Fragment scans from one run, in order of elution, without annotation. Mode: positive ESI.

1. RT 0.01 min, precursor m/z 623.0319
393.9706,21; 413.9766,13; 415.9722,14; 455.9872,18; 475.9932,21; 477.9887,36; 540.0056,91; 541.0086,10; 558.0166,31; 623.0311,100

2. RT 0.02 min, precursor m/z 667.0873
152.0554,4; 240.0987,3; 308.0361,3; 433.9831,3; 455.9819,3; 477.9911,5; 540.0027,21; 556.2137,3; 622.0284,100; 623.0274,22

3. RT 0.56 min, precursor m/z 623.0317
393.9707,22; 413.9762,15; 415.9738,15; 455.9873,20; 475.9942,24; 477.9893,40; 540.0054,98; 541.0081,12; 558.0162,33; 623.0327,100

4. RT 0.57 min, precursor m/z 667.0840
152.0554,12; 174.0363,7; 185.9479,4; 206.9721,4; 272.1263,4; 434.1478,5; 501.0293,4; 540.0109,13; 622.0334,100; 623.0208,16

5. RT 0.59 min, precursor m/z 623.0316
393.9698,22; 413.9759,14; 415.9720,15; 455.9875,19; 475.9930,22; 477.9886,39; 540.0054,95; 541.0094,12; 558.0167,34; 623.0315,100

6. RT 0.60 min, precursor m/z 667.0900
112.0555,5; 152.0572,17; 162.0491,4; 196.0246,4; 289.9491,6; 540.0124,3; 622.0267,100; 623.0287,15

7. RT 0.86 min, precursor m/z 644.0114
177.0608,41; 191.0759,100; 192.0790,10; 200.0409,8; 207.0511,9; 327.0521,11; 345.1475,11; 359.1631,11; 413.1342,11; 644.0139,21

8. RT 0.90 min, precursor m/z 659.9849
158.9635,14; 177.0602,45; 191.0757,100; 207.0497,16; 226.9499,28; 242.9246,13; 313.0363,14; 327.0511,21; 345.1469,9; 359.1628,10

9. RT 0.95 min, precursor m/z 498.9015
158.9636,100; 177.0596,10; 191.0764,36; 192.0780,3; 200.0414,3; 207.0490,4; 219.0833,2; 226.9509,95; 227.9533,3; 262.1147,3

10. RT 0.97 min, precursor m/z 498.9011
158.9636,100; 159.9669,2; 177.0605,6; 191.0761,22; 192.0816,2; 207.0516,3; 219.0815,2; 226.9511,91; 227.9541,4; 292.1223,2

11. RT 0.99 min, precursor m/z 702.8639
158.9636,23; 191.0767,7; 207.0497,2; 226.9509,100; 227.9549,3; 242.9248,3; 294.9383,4; 327.0517,3; 362.9266,11; 430.9115,5

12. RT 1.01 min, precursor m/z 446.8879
106.9504,21; 129.1004,55; 158.9630,35; 174.9364,27; 177.0603,100; 191.0404,36; 191.0757,52; 226.9496,20; 242.9229,16; 313.1243,26

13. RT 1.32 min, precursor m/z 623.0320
393.9701,22; 413.9763,13; 415.9709,13; 455.9851,19; 475.9939,20; 477.9895,36; 540.0056,100; 541.0063,13; 558.0161,31; 623.0320,99

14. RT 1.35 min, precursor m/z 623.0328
393.9695,21; 413.9770,13; 415.9725,14; 455.9866,17; 475.9942,23; 477.9901,37; 540.0061,97; 541.0089,13; 558.0164,31; 623.0327,100

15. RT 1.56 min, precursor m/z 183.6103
95.0489,3; 110.0706,100; 111.0711,6; 119.0476,7; 123.0449,8; 136.0735,14; 138.0916,6; 146.0591,6; 156.0766,10; 164.0748,3

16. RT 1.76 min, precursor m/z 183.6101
95.0493,3; 110.0706,100; 111.0717,8; 116.0697,3; 118.0645,4; 119.0487,12; 123.0445,14; 136.0746,24; 156.0768,6; 164.0692,4

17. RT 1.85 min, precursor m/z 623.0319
393.9699,20; 413.9770,11; 415.9712,12; 455.9864,19; 475.9925,21; 477.9889,34; 540.0060,94; 541.0073,11; 558.0157,32; 623.0320,100

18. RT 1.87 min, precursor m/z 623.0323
393.9714,21; 413.9768,11; 415.9728,14; 455.9879,19; 475.9936,23; 477.9893,39; 540.0057,97; 541.0103,13; 558.0178,31; 623.0326,100

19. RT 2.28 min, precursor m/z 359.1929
129.1005,10; 130.0481,3; 141.1010,4; 143.1161,18; 147.0756,4; 183.1477,24; 189.0865,100; 190.0897,9; 211.1077,3; 261.1491,3

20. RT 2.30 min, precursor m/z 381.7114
129.1011,35; 136.0748,100; 137.0770,9; 147.0437,14; 181.0967,18; 215.1387,45; 239.1509,22; 240.1340,27; 297.1443,13; 343.2332,9

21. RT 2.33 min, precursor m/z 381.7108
129.1017,30; 136.0746,100; 137.0781,11; 147.0436,9; 181.0959,19; 215.1382,48; 239.1133,7; 239.1495,17; 240.1335,21; 343.2347,7

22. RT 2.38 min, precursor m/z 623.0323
331.9537,11; 393.9701,23; 413.9749,13; 415.9724,13; 455.9866,16; 475.9938,21; 477.9895,37; 540.0060,100; 558.0166,32; 623.0308,99

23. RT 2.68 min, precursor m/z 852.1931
185.1642,4; 203.1020,1; 213.1610,2; 229.1538,7; 231.1699,100; 232.1736,14; 473.2255,1; 620.2791,2; 622.0295,30; 623.0316,6

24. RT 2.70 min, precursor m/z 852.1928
166.0845,2; 185.1640,3; 229.1542,6; 231.1700,100; 232.1730,11; 233.1779,1; 259.0946,2; 620.2729,3; 622.0283,36; 623.0323,4

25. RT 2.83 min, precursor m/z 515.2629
110.0689,31; 127.0850,26; 155.0828,24; 186.1238,24; 241.0819,23; 242.1148,26; 244.1646,100; 259.0941,30; 270.1093,69; 302.1343,35

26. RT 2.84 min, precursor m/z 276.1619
116.0697,11; 130.0484,16; 136.0744,29; 166.0542,8; 167.0815,11; 175.0850,9; 195.0775,12; 213.0865,100; 214.0885,10; 259.1430,26

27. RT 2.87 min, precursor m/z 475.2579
181.0966,100; 182.0990,12; 183.1107,7; 185.1654,6; 203.0998,10; 229.1171,9; 229.1529,12; 231.0982,10; 231.1698,59; 245.0963,14

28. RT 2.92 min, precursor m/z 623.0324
393.9702,24; 413.9752,11; 415.9726,12; 455.9870,16; 475.9922,19; 477.9886,36; 540.0054,92; 541.0076,13; 558.0160,30; 623.0308,100

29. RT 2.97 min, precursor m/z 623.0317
393.9706,20; 413.9767,11; 415.9728,14; 455.9880,18; 475.9952,22; 477.9902,35; 540.0067,98; 541.0108,11; 558.0165,31; 623.0320,100

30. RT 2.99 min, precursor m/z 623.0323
393.9693,20; 413.9774,11; 415.9733,12; 455.9872,18; 475.9917,19; 477.9884,37; 540.0049,100; 541.0078,11; 558.0158,33; 623.0316,97

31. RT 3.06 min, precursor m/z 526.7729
110.0718,17; 129.1015,8; 203.1024,100; 204.1043,12; 223.1548,30; 244.1647,9; 251.1504,14; 279.1324,7; 341.2195,28; 361.1976,12

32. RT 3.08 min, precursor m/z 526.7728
110.0712,20; 129.1020,9; 203.1027,100; 223.1551,45; 239.1548,9; 244.1663,16; 251.1491,19; 341.2183,41; 342.2246,10; 361.1965,15

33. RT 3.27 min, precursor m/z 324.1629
112.0854,4; 183.1481,6; 200.1507,9; 210.0889,4; 213.0863,9; 229.1550,13; 255.1079,6; 271.1503,5; 272.1349,100; 273.1368,14

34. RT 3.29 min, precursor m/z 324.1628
178.0897,5; 183.1480,7; 200.1502,10; 210.0877,7; 213.0866,9; 229.1542,9; 255.1078,5; 271.1509,5; 272.1351,100; 273.1377,13

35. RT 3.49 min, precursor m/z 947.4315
217.1175,17; 369.1752,26; 387.1855,18; 543.2403,15; 603.2983,57; 695.2979,15; 713.3115,38; 731.3206,83; 732.3234,28; 947.4324,100

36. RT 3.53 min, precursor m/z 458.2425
129.1012,13; 203.1021,100; 204.1048,10; 230.1135,10; 239.1498,7; 240.1343,14; 242.1499,13; 244.1288,17; 373.1724,11; 444.2456,9

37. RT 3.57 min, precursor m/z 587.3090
129.1013,12; 187.1071,45; 217.1175,100; 218.1209,10; 244.1289,17; 286.1031,25; 304.1130,15; 385.1718,15; 403.1817,11; 587.3094,22

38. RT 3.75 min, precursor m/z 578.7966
187.1067,13; 215.1012,8; 217.1179,100; 218.1211,12; 312.1555,11; 314.1704,9; 330.1654,19; 429.2253,8; 576.2866,9; 578.7927,17

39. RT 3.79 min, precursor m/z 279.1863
116.0696,52; 129.1013,100; 130.1044,7; 183.1481,9; 210.1595,15; 212.1384,18; 228.1703,7; 230.1495,46; 256.1646,29; 263.1751,7

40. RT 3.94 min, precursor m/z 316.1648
112.0860,3; 183.1233,7; 200.1500,11; 213.0863,12; 227.1128,7; 229.1543,10; 255.1085,9; 272.1351,100; 273.1379,14; 314.1589,4

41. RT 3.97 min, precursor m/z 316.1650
159.1119,6; 173.1284,9; 183.1234,7; 200.1495,11; 213.0863,11; 227.1130,6; 229.1541,9; 255.1082,8; 272.1347,100; 273.1375,12

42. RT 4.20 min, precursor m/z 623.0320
393.9698,19; 413.9761,13; 415.9715,11; 455.9866,17; 475.9933,21; 477.9886,34; 540.0051,95; 541.0082,11; 558.0163,30; 623.0315,100

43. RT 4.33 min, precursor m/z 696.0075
120.0799,12; 195.1124,10; 226.1181,13; 230.1130,19; 323.1710,17; 331.1608,34; 428.2138,100; 429.2166,23; 493.2376,11; 690.3483,11

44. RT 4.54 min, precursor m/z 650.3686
213.0868,11; 215.1379,11; 226.1187,10; 229.1541,9; 230.1129,100; 231.1159,14; 244.1295,34; 323.1714,10; 326.2067,11; 468.2448,8

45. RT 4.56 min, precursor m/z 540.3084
155.1173,10; 183.1125,9; 200.1389,67; 201.1407,7; 215.1384,100; 216.1417,10; 228.1337,13; 308.1959,13; 409.2443,10; 537.3029,10

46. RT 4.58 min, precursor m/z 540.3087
155.1171,9; 183.1125,10; 200.1388,68; 201.1414,8; 215.1385,100; 216.1410,12; 228.1335,12; 308.1967,13; 409.2443,11; 537.3040,12

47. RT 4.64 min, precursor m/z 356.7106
141.1011,19; 153.1018,19; 181.0974,15; 183.1233,28; 199.1801,19; 217.1329,18; 223.1180,33; 229.1538,84; 240.1448,100; 337.1975,21

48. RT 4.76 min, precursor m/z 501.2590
155.0808,18; 183.1485,17; 213.0867,24; 230.1129,100; 231.1169,12; 233.1277,10; 252.1328,11; 261.1218,11; 337.2227,22; 365.2170,13

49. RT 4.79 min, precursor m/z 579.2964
167.0813,5; 169.0958,6; 183.1482,8; 189.1221,6; 212.1013,11; 217.1329,4; 229.1537,100; 230.1577,13; 309.1450,8; 534.2183,8

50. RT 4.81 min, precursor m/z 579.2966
155.0803,9; 183.1495,7; 212.1025,13; 213.1575,7; 227.1045,7; 229.1540,100; 230.1142,8; 230.1566,15; 309.1446,8; 534.2165,7

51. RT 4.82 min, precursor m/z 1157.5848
229.1533,100; 440.2491,61; 530.2955,84; 531.2963,29; 651.3441,18; 718.3361,53; 719.3403,27; 758.4108,31; 934.4162,18; 1157.5848,100

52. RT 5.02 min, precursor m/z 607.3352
136.0747,8; 183.1480,7; 185.1644,9; 213.0868,11; 213.1586,13; 217.1322,7; 230.1130,100; 231.1162,11; 337.2229,21; 365.2173,17

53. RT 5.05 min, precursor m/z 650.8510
173.1281,9; 201.1229,25; 213.0865,10; 230.1129,100; 231.1157,11; 300.1913,24; 337.2232,19; 365.2184,17; 594.3238,13; 609.3384,9

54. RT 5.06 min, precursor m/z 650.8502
173.1269,11; 201.1226,25; 213.0866,10; 230.1128,100; 231.1156,13; 300.1910,25; 337.2231,19; 365.2174,17; 594.3232,12; 609.3379,9

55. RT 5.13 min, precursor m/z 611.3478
169.1334,6; 197.1284,13; 245.1125,100; 246.1153,11; 296.1951,20; 342.1803,9; 395.2633,9; 455.2640,10; 583.3211,17; 584.3236,6

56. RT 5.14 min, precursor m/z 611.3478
169.1337,7; 197.1275,16; 245.1125,100; 246.1157,10; 296.1959,17; 342.1804,11; 395.2648,7; 455.2639,10; 583.3223,15; 584.3246,7

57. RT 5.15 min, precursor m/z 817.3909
229.1537,41; 230.1127,32; 244.1286,76; 259.0917,20; 440.2482,18; 629.2401,65; 680.4022,19; 727.2171,100; 728.2196,28; 817.3895,22

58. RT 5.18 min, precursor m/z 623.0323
331.9533,11; 393.9698,23; 413.9768,15; 415.9727,11; 455.9871,20; 475.9939,20; 477.9892,33; 540.0060,95; 558.0160,33; 623.0312,100

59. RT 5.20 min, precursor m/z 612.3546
171.1488,42; 199.1069,36; 199.1430,100; 227.1023,55; 245.1141,59; 342.1789,31; 344.1815,89; 455.2624,35; 583.3220,62; 584.3263,29

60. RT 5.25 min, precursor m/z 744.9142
169.1329,42; 197.1282,12; 229.1539,100; 230.1572,13; 338.1341,32; 409.2076,38; 437.2026,67; 438.2061,17; 550.2869,24; 686.3966,12

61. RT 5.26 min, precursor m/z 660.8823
197.1279,17; 199.1073,20; 227.1017,45; 229.1163,13; 296.1964,28; 344.1804,100; 345.1828,17; 395.2640,15; 455.2632,15; 583.3204,25

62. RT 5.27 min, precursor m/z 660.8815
197.1273,21; 199.1069,18; 227.1022,50; 229.1174,14; 296.1961,34; 342.1805,13; 344.1805,100; 345.1838,19; 395.2650,17; 583.3226,29

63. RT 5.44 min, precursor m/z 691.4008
199.1070,31; 215.1383,63; 227.1025,48; 272.1594,45; 342.1815,28; 344.1813,100; 455.2621,29; 478.2657,42; 583.3223,80; 584.3248,33

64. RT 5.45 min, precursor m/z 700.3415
212.1029,25; 229.1537,100; 230.1564,12; 243.0975,15; 314.1347,16; 343.1961,7; 344.1805,8; 440.2509,26; 534.2186,21; 647.2970,7

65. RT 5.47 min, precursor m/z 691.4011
215.1384,100; 227.1024,22; 272.1600,58; 280.1647,21; 344.1815,35; 385.2433,22; 393.2485,34; 421.2440,33; 478.2654,65; 583.3236,27

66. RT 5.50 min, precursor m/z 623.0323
331.9530,12; 393.9710,17; 413.9768,14; 455.9865,19; 475.9926,21; 477.9885,40; 540.0047,97; 541.0073,11; 558.0146,34; 623.0306,100

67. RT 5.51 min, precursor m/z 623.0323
393.9697,24; 413.9763,14; 415.9731,16; 455.9871,23; 475.9932,22; 477.9893,40; 540.0061,100; 541.0092,10; 558.0164,34; 623.0317,92

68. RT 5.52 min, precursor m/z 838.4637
169.1319,39; 215.1387,100; 230.1123,26; 272.1593,53; 338.1371,34; 385.2458,34; 409.2066,46; 437.2026,83; 550.2862,41; 581.3664,29

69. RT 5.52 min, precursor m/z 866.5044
230.1105,6; 244.1289,5; 245.1163,6; 342.1804,7; 344.1819,10; 376.2213,7; 473.2747,100; 474.2777,31; 572.3420,10; 583.3217,5

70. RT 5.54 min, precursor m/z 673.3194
130.0508,4; 147.0762,17; 183.1459,3; 227.1007,6; 229.1540,6; 244.1283,100; 245.1303,13; 267.1326,23; 268.1350,4; 332.1462,3

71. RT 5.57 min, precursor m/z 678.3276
199.0696,19; 212.1015,14; 229.1535,100; 230.1586,11; 244.1286,15; 245.1309,9; 270.1074,10; 440.2488,22; 534.2192,19; 647.3004,11

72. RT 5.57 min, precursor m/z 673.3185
130.0495,3; 147.0756,18; 226.1160,2; 227.1019,11; 229.1536,3; 244.1285,100; 245.1313,9; 267.1333,23; 268.1340,3; 332.1448,2

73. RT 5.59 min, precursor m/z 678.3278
199.0691,18; 212.1012,21; 229.1545,100; 230.1580,21; 244.1270,42; 245.1304,25; 246.1355,15; 440.2487,22; 534.2168,25; 647.3022,12

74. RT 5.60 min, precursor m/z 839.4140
229.1518,12; 245.1135,15; 284.1243,100; 285.1254,14; 369.2144,28; 397.2074,68; 398.2104,16; 496.2749,31; 643.3282,64; 644.3265,23

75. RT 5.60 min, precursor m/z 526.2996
171.0912,18; 215.1379,39; 227.1532,19; 229.1532,100; 245.1110,18; 312.1743,22; 395.2270,30; 413.2224,17; 522.2985,14; 526.3021,15

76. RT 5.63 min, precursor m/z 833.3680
136.0743,11; 185.0923,11; 260.1234,100; 261.1247,15; 340.1489,38; 341.1496,7; 383.1914,17; 411.1868,46; 412.1866,10; 574.2465,6

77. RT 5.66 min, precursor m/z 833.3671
136.0752,10; 185.0917,7; 260.1234,100; 261.1256,14; 340.1493,32; 383.1930,16; 411.1873,41; 412.1898,10; 423.1879,7; 574.2513,6

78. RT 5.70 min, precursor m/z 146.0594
117.0559,64; 118.0637,100; 119.0676,13; 136.9268,1; 146.0572,1

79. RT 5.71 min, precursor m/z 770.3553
203.1002,5; 213.0862,8; 229.1533,5; 230.1129,100; 231.1160,6; 329.0976,24; 414.1867,7; 442.1813,28; 443.1854,8; 541.2507,5

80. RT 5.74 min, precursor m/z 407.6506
136.0748,24; 152.1075,19; 153.1032,49; 197.1273,100; 204.1395,47; 293.1527,38; 298.1764,31; 342.1291,19; 343.1453,20; 382.2333,19

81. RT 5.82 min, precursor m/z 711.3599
229.1548,43; 278.1487,14; 323.1714,18; 331.1594,25; 428.2133,100; 429.2150,25; 599.3162,14; 673.3355,23; 698.3861,15; 709.3148,45

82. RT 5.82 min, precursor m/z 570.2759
133.0604,5; 155.0823,4; 187.1067,4; 197.1275,5; 198.0865,6; 213.0867,13; 229.1547,15; 230.1129,100; 231.1151,11; 284.1223,6

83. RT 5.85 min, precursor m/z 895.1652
227.1038,14; 230.1127,12; 245.1118,18; 344.1802,100; 345.1833,16; 453.2475,16; 583.3203,39; 584.3245,14; 638.3503,13; 725.3840,21

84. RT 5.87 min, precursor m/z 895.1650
227.1023,18; 230.1115,15; 244.1270,14; 245.1130,29; 344.1812,100; 345.1829,19; 453.2459,16; 583.3206,43; 584.3246,20; 725.3859,20

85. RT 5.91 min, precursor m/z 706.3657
229.1557,10; 230.1133,100; 312.1550,10; 337.2238,25; 365.2179,25; 383.2286,27; 411.2217,38; 412.2251,10; 594.3218,19; 609.3386,17

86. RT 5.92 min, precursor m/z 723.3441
146.0801,7; 212.1031,20; 229.1539,100; 230.1575,13; 289.1030,21; 360.1408,18; 440.2493,38; 441.2520,10; 534.2178,20; 647.3057,8

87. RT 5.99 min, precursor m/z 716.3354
212.1030,13; 217.1149,13; 229.1538,100; 230.1124,29; 231.1135,11; 245.1121,13; 275.0877,20; 332.1439,34; 346.1254,13; 440.2496,13

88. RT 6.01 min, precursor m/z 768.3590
212.1030,15; 229.1540,100; 230.1114,18; 230.1575,9; 244.1280,16; 245.1105,9; 343.1940,8; 440.2502,44; 450.1701,11; 534.2167,15

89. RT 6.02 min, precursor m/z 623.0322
393.9699,23; 413.9765,14; 415.9714,14; 455.9862,21; 475.9931,22; 477.9884,40; 540.0051,100; 541.0087,14; 558.0153,31; 623.0311,99

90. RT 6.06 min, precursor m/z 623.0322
393.9701,20; 413.9762,13; 415.9708,13; 455.9884,15; 475.9920,22; 477.9892,34; 540.0059,95; 541.0090,10; 558.0163,33; 623.0303,100

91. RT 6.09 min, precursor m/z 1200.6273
229.1547,13; 383.2282,100; 384.2305,16; 399.2019,5; 411.2228,20; 574.2857,17; 575.2895,6; 627.3513,58; 628.3521,25; 790.4120,15

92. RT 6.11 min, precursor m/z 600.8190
183.1481,31; 211.1418,55; 229.1532,65; 245.1381,100; 246.1385,19; 247.1184,27; 273.1320,58; 326.2055,27; 360.1906,23; 383.2290,75

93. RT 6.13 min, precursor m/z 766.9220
227.1010,29; 344.1811,98; 381.2114,28; 409.2061,75; 480.2793,21; 508.2759,100; 509.2791,30; 583.3232,72; 584.3245,23; 607.3468,32

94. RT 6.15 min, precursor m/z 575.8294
187.1059,32; 199.1093,32; 222.1240,61; 225.1588,35; 227.1009,65; 229.1227,42; 229.1539,76; 326.2057,100; 342.1785,30; 344.1819,49

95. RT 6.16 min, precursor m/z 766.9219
227.1019,28; 344.1817,100; 381.2134,29; 409.2075,78; 480.2799,25; 508.2763,82; 509.2783,25; 583.3240,65; 584.3276,20; 607.3444,27

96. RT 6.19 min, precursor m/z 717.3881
169.1334,13; 245.1135,100; 381.2149,24; 409.2080,41; 455.2661,12; 480.2827,12; 508.2769,41; 509.2803,13; 583.3223,39; 584.3289,17

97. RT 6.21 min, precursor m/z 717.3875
245.1131,100; 246.1174,15; 310.1407,17; 381.2128,22; 409.2082,38; 508.2772,34; 509.2811,15; 583.3238,42; 584.3299,16; 607.3453,13

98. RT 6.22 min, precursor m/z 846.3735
229.1515,78; 230.1157,30; 234.1071,100; 245.1140,37; 324.1535,34; 595.2692,39; 670.3380,81; 671.3419,32; 693.2484,35; 757.3762,32

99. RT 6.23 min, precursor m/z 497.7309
116.0700,100; 136.0748,100; 229.1536,33; 233.1290,41; 244.0934,41; 245.1201,30; 248.0887,32; 261.1210,28; 323.1664,24; 359.1211,42

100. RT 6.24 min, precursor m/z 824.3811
212.1030,21; 229.1544,100; 440.2492,54; 441.2556,15; 473.1649,14; 491.1770,52; 492.1802,15; 534.2204,29; 562.2139,22; 647.3051,14

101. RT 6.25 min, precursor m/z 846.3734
229.1528,41; 234.1081,54; 244.1284,42; 245.1096,31; 344.1828,34; 595.2679,27; 670.3375,100; 671.3404,40; 693.2463,36; 757.3661,35

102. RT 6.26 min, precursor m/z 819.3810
215.1374,37; 227.1026,48; 229.1542,100; 244.1270,47; 245.1161,42; 440.2505,43; 540.1912,57; 555.3156,54; 670.3312,39; 817.3458,42

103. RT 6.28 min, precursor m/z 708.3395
212.1013,15; 229.1542,100; 230.1558,21; 241.0822,39; 245.1141,16; 259.0919,25; 302.1336,9; 330.1277,26; 440.2494,30; 534.2164,23

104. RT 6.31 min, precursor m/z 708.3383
212.1022,18; 229.1538,100; 230.1131,14; 230.1533,18; 241.0811,43; 244.1259,15; 259.0912,21; 330.1281,23; 440.2496,39; 534.2214,21

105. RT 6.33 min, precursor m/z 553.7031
102.0559,9; 118.0837,7; 147.0768,17; 173.1292,22; 182.1174,8; 210.1117,10; 229.1174,15; 229.1549,8; 244.1290,100; 245.1338,10

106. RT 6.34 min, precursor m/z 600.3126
183.1499,43; 211.1425,25; 229.1529,28; 244.0967,64; 247.1187,100; 263.1383,26; 275.1124,67; 343.1639,25; 360.1900,36; 372.1685,21

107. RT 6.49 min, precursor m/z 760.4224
147.0756,8; 244.1295,100; 245.1297,12; 265.1915,10; 293.1856,45; 294.1894,8; 321.1802,34; 322.1849,8; 418.2339,25; 517.3021,12

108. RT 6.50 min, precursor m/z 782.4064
229.1525,8; 230.1122,7; 244.1265,10; 245.1141,7; 343.1520,8; 511.2874,5; 654.3464,12; 737.3711,6; 765.3790,6; 782.4054,100

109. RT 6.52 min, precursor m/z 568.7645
155.0816,23; 169.0973,16; 186.1226,100; 201.1235,48; 230.1126,23; 284.1238,71; 312.1558,58; 330.1660,17; 369.2115,22; 397.2072,31

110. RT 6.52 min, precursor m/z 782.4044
183.1528,6; 214.1090,7; 229.1154,5; 229.1540,8; 230.1139,13; 244.1264,8; 245.1201,6; 343.1519,5; 654.3527,9; 782.4048,100

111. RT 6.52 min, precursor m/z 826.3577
201.1222,34; 300.1545,100; 301.1616,25; 312.1560,61; 330.1642,34; 344.1823,21; 399.2236,22; 428.1403,22; 429.2339,30; 728.3820,29

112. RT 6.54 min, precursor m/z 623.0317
273.1339,12; 393.9704,25; 413.9750,15; 415.9730,13; 455.9868,21; 475.9933,25; 477.9891,36; 540.0051,100; 558.0166,31; 623.0315,93

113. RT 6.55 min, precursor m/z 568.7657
141.1026,15; 186.1226,100; 201.1228,35; 214.1171,13; 266.1485,14; 284.1240,71; 312.1555,36; 369.2132,18; 397.2081,37; 496.2770,12

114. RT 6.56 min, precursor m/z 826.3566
187.0700,27; 230.1141,23; 245.1111,35; 300.1558,100; 312.1556,45; 313.1562,24; 330.1675,27; 399.2244,40; 429.2371,25; 728.3807,24

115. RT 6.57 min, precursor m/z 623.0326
393.9696,21; 413.9760,16; 415.9716,14; 455.9866,21; 475.9933,20; 477.9884,39; 540.0059,100; 541.0065,12; 558.0165,32; 623.0308,87

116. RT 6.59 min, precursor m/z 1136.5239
284.1247,34; 397.2073,40; 496.2732,25; 610.3150,27; 825.4327,57; 826.4324,23; 923.4127,87; 924.4106,42; 1038.5398,25; 1136.5203,100

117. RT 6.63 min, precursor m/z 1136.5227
397.2071,35; 496.2759,25; 610.3204,30; 709.3890,32; 825.4341,55; 826.4371,23; 923.4072,95; 924.4136,41; 1038.5421,29; 1136.5187,100

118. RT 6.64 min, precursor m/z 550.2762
155.0817,13; 183.1485,30; 213.0871,16; 229.1558,43; 230.1120,100; 252.1364,29; 337.2242,39; 338.2249,11; 359.1597,30; 365.2226,20

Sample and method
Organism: Staphylococcus aureus
MS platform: maXis
Extract: methanol-water (4:1)
Material: culture supernatant
Medium: BHI broth, anaerobic
Time: day 7
Treatment: monoculture
Strain: JE2
Data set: C.acnes and S.aureus BHI coculture
